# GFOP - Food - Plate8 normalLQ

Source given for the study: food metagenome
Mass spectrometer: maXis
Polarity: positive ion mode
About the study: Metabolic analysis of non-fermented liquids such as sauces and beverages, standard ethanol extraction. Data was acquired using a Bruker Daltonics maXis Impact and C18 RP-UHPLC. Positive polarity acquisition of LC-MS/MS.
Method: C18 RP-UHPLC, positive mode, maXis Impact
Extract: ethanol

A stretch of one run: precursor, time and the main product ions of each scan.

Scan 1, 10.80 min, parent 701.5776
* 701.578 100
* 701.931 1

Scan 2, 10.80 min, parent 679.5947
* 85.105 100
* 117.095 90
* 313.321 71
* 197.233 65
* 255.277 61
* 141.168 42
* 127.152 39
* 113.136 36
* 71.089 35
* 99.120 33
* 155.185 29
* 175.139 26
* 676.495 16
* 314.323 16
* 676.997 14
* 111.121 12
* 198.236 11
* 115.079 11
* 97.104 11
* 233.182 11
* 256.280 11
* 101.100 10

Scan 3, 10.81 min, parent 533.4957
* 85.105 100
* 71.089 33
* 117.096 25
* 99.121 23
* 113.136 18
* 155.186 17
* 169.199 15
* 133.090 13
* 341.354 13
* 225.267 13
* 127.151 11
* 141.167 9
* 97.105 9
* 86.109 9
* 283.306 8
* 175.139 6
* 89.061 6
* 83.088 6
* 111.120 6
* 59.054 5
* 251.193 4
* 530.428 4

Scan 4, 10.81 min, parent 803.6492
* 803.649 100

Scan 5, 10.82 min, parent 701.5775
* 701.578 100
* 701.931 1
* 702.023 1

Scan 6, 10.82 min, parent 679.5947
* 85.105 100
* 117.095 84
* 313.320 67
* 197.233 61
* 255.277 54
* 71.089 40
* 141.169 39
* 127.152 37
* 113.136 35
* 99.120 31
* 155.184 26
* 175.139 22
* 314.323 15
* 97.105 12
* 111.121 11
* 233.182 11
* 256.280 10
* 198.237 10
* 86.108 7
* 251.194 7
* 59.054 7
* 115.080 7

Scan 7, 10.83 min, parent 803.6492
* 803.649 100

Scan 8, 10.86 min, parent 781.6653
* 299.304 100
* 197.233 48
* 357.348 43
* 241.260 29
* 85.105 29
* 103.079 26
* 141.168 24
* 127.152 23
* 300.308 22
* 117.095 19
* 113.136 18
* 99.120 15
* 155.185 12
* 175.138 12
* 111.121 11
* 358.351 11
* 71.088 10
* 87.084 10
* 97.105 9
* 125.137 7
* 198.236 7
* 242.263 6

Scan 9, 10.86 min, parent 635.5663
* 327.337 100
* 85.105 91
* 225.264 64
* 127.152 49
* 155.184 45
* 103.079 44
* 169.201 40
* 71.089 38
* 632.465 37
* 141.169 36
* 269.293 35
* 111.122 33
* 117.094 32
* 632.968 32
* 97.105 29
* 113.136 28
* 99.120 26
* 328.338 20
* 385.383 18
* 87.083 17
* 83.089 17
* 133.089 16

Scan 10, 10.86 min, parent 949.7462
* 949.747 100

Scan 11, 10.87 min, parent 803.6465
* 803.647 100
* 804.026 1

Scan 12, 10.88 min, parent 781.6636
* 299.303 100
* 197.232 52
* 357.347 37
* 103.079 30
* 241.260 30
* 85.105 26
* 127.152 24
* 141.168 24
* 300.307 21
* 113.136 17
* 117.095 16
* 99.120 13
* 155.184 13
* 87.083 12
* 111.120 11
* 175.138 10
* 358.350 9
* 97.104 8
* 198.236 8
* 71.089 8
* 125.136 8
* 242.263 5
